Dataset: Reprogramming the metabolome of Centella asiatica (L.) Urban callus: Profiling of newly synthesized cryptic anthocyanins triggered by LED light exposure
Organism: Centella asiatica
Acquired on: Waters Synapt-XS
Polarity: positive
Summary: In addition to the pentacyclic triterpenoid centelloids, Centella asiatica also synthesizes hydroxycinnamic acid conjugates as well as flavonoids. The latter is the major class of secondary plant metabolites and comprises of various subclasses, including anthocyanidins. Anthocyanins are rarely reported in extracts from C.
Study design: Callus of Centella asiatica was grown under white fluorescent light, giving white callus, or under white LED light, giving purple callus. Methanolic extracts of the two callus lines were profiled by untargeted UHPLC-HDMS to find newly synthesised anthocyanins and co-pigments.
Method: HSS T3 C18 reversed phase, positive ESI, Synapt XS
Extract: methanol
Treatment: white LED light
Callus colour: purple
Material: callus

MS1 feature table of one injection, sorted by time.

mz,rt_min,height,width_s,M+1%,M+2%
354.177,4.49,2.8e2,2,-,-
224.146,4.49,3.6e2,42,-,-
361.145,4.49,2.4e2,1,-,-
354.167,4.50,2.2e2,2,-,-
201.139,4.51,4.2e2,5,-,-
391.128,4.51,2.4e2,8,-,-
187.143,4.51,2.2e2,7,-,-
280.118,4.52,2.5e2,8,-,-
361.138,4.52,2.2e2,3,-,-
231.064,4.52,2.6e2,2,-,-
335.160,4.53,5.8e2,4,-,-
370.199,4.53,3.4e2,5,-,-
354.174,4.53,2.8e2,4,-,-
231.070,4.54,3.2e2,4,-,-
354.181,4.54,2.8e2,4,-,-
335.151,4.54,3.1e2,3,-,-
194.129,4.56,2.5e2,1,-,-
335.165,4.57,4.2e2,3,-,-
395.170,4.58,4.4e2,4,-,-
335.160,4.58,3.0e2,2,-,-
359.125,4.58,5.7e2,8,-,-
341.113,4.59,4.0e2,8,-,-
353.112,4.59,2.7e2,3,-,-
301.126,4.59,2.4e2,5,-,-
415.095,4.59,4.0e2,5,-,-
411.121,4.59,3.8e2,11,-,-
488.209,4.60,3.7e2,3,-,-
370.202,4.60,2.5e2,2,-,-
395.177,4.60,3.3e2,2,-,-
335.164,4.61,2.3e2,2,-,-
224.148,4.62,2.8e2,2,-,-
488.200,4.63,3.2e2,4,-,-
395.167,4.64,2.7e2,1,-,-
261.164,4.64,2.2e2,1,-,-
488.207,4.65,3.4e2,3,-,-
415.101,4.67,2.6e2,3,-,-
399.123,4.67,5.7e2,3,-,-
407.176,4.68,2.2e2,7,-,-
353.113,4.68,3.4e2,11,23,-
431.183,4.68,6.3e2,7,29,-
231.189,4.68,2.5e2,3,-,-
263.161,4.69,2.7e2,6,-,-
413.171,4.70,6.7e2,4,-,-
399.118,4.70,2.7e2,2,-,-
191.007,4.71,2.8e2,27,-,-
200.004,4.72,5.3e2,36,-,-
231.067,4.72,3.2e2,8,-,-
194.135,4.72,3.0e2,6,-,-
331.126,4.73,4.9e2,7,-,-
354.311,4.73,2.7e2,10,-,-
187.141,4.74,2.4e2,4,-,-
353.119,4.74,2.2e2,2,-,-
158.012,4.75,2.3e2,2,-,-
171.125,4.76,2.5e2,3,-,-
190.065,4.76,6.0e2,6,-,-
158.973,4.76,3.6e2,42,-,-
191.009,4.77,2.3e2,2,-,-
411.117,4.78,2.4e2,3,-,-
426.227,4.79,3.8e2,2,31,-
459.280,4.79,2.2e2,2,-,-
218.120,4.80,2.9e2,5,-,-
459.274,4.80,2.8e2,3,-,-
194.136,4.80,2.2e2,2,-,-
222.133,4.83,4.5e2,3,-,-
414.136,4.83,4.3e2,5,-,-
171.162,4.83,4.2e2,15,-,-
426.231,4.83,3.9e2,6,-,-
166.063,4.83,2.8e2,6,-,-
191.009,4.84,2.2e2,2,-,-
222.130,4.85,3.1e2,1,-,-
200.007,4.86,4.2e2,2,-,-
280.117,4.86,3.5e2,4,-,-
194.133,4.86,3.0e2,9,-,-
158.016,4.87,3.6e2,13,-,-
174.140,4.90,2.3e2,4,-,-
414.129,4.91,2.7e2,1,-,-
259.127,4.92,2.7e2,2,-,-
280.120,4.92,2.6e2,2,-,-
191.007,4.93,2.3e2,5,-,-
276.155,4.94,6.0e2,4,-,-
354.309,4.94,2.4e2,5,-,-
251.158,4.96,2.4e2,3,-,-
224.146,4.96,3.4e2,17,-,-
280.117,4.96,2.4e2,3,-,-
399.123,4.98,3.5e2,6,-,-
292.195,4.98,2.4e2,2,-,-
399.118,4.98,3.5e2,4,-,-
191.007,4.99,2.9e2,3,-,-
394.163,4.99,3.9e2,3,-,-
392.146,5.01,5.5e2,2,-,-
280.122,5.01,2.6e2,2,-,-
211.127,5.02,2.4e2,2,-,-
426.230,5.03,6.6e2,6,-,-
397.103,5.03,6.0e2,6,30,-
392.151,5.03,5.2e2,7,-,-
211.123,5.03,2.8e2,8,-,-
200.005,5.04,4.5e2,6,-,-
230.140,5.04,2.5e2,3,-,-
167.131,5.07,6.9e2,6,-,-
259.128,5.07,3.6e2,2,-,-
171.161,5.07,2.7e2,1,-,-
194.133,5.07,2.4e2,9,-,-
397.200,5.08,2.2e2,3,-,-
301.124,5.08,2.5e2,2,-,-
301.129,5.09,2.8e2,4,-,-
199.101,5.09,2.4e2,4,-,-
165.068,5.09,3.3e2,9,-,-
196.133,5.09,3.1e2,3,-,-
419.180,5.09,2.4e2,6,-,-
171.164,5.10,2.4e2,2,-,-
275.674,5.11,2.4e2,5,-,-
190.068,5.12,3.0e2,7,-,-
354.311,5.12,2.2e2,2,-,-
356.179,5.13,2.5e2,3,-,-
187.143,5.14,2.2e2,3,-,-
144.092,5.15,3.2e2,3,-,-
195.125,5.17,2.2e2,1,-,-
280.118,5.17,3.2e2,3,-,-
158.015,5.18,3.5e2,17,-,-
356.185,5.18,2.2e2,3,-,-
433.216,5.18,2.9e2,3,-,-
362.209,5.19,2.5e2,4,-,-
280.113,5.19,2.6e2,3,-,-
194.132,5.20,2.4e2,3,-,-
339.186,5.21,2.4e2,2,-,-
302.176,5.21,3.0e2,3,-,-
180.113,5.21,2.3e2,2,-,-
354.313,5.22,2.4e2,7,-,-
262.149,5.23,7.0e2,3,-,-
180.117,5.23,2.9e2,4,-,-
463.174,5.24,2.5e2,3,-,-
280.115,5.24,2.8e2,4,-,-
463.165,5.24,2.4e2,5,-,-
363.096,5.25,4.0e2,3,-,-
339.192,5.25,3.7e2,5,-,-
224.146,5.25,2.8e2,3,-,-
341.115,5.25,2.6e2,2,-,-
358.148,5.25,3.9e2,3,22,-
397.201,5.28,4.5e2,3,-,-
363.101,5.28,3.0e2,2,-,-
341.118,5.28,2.2e2,5,-,-
382.225,5.28,4.7e2,4,-,-
224.145,5.28,2.9e2,4,-,-
341.112,5.28,2.8e2,3,-,-
358.143,5.29,4.2e2,6,-,-
191.007,5.29,2.9e2,20,-,-
300.113,5.30,4.2e2,4,-,-
413.172,5.31,3.1e2,5,-,-
158.973,5.31,3.4e2,35,-,-
290.112,5.31,2.3e2,2,-,-
332.129,5.31,2.5e2,2,-,-
419.186,5.32,3.4e2,6,-,-
347.101,5.32,2.8e2,2,-,-
249.081,5.34,4.2e2,6,-,-
358.195,5.34,3.1e2,2,-,-
215.079,5.34,3.0e2,3,-,-
358.184,5.34,3.0e2,3,-,-
327.174,5.34,6.9e2,6,-,-
347.097,5.34,3.5e2,2,-,-
291.130,5.35,3.0e2,3,-,-
291.125,5.35,2.7e2,2,-,-
404.150,5.36,2.8e2,5,37,-
404.144,5.37,2.8e2,3,36,-
347.102,5.38,2.7e2,2,-,-
361.166,5.39,4.0e2,3,31,-
316.210,5.39,2.7e2,3,-,-
171.162,5.41,3.3e2,33,-,-
374.175,5.41,3.1e2,3,34,-
194.132,5.42,2.7e2,13,-,-
379.132,5.43,5.2e2,3,21,-
316.213,5.43,3.6e2,2,-,-
397.101,5.43,3.5e2,4,-,-
365.144,5.44,3.4e2,2,-,-
351.198,5.44,2.7e2,2,-,-
365.158,5.45,2.8e2,1,-,-
361.208,5.45,2.8e2,3,-,-
419.183,5.47,2.6e2,2,-,-
163.089,5.47,2.4e2,3,-,-
316.207,5.47,2.7e2,1,-,-
447.175,5.48,5.2e2,4,33,-
280.118,5.48,3.0e2,4,-,-
191.014,5.48,2.2e2,2,-,-
178.075,5.49,2.8e2,5,-,-
403.115,5.49,2.3e2,7,-,-
497.166,5.50,7.4e2,6,-,-
187.141,5.50,2.6e2,5,-,-
191.010,5.51,2.7e2,1,-,-
187.144,5.51,2.2e2,2,-,-
200.004,5.51,4.9e2,40,-,-
335.087,5.52,5.8e2,6,-,-
227.157,5.52,3.9e2,3,-,-
396.177,5.52,3.4e2,1,-,-
209.148,5.53,2.7e2,1,-,-
224.148,5.54,4.0e2,5,-,-
401.135,5.54,3.9e2,3,35,-
419.187,5.54,2.7e2,2,-,-
459.240,5.54,2.6e2,3,-,-
354.312,5.55,2.9e2,3,-,-
396.181,5.55,3.2e2,6,-,-
377.110,5.55,3.0e2,3,-,-
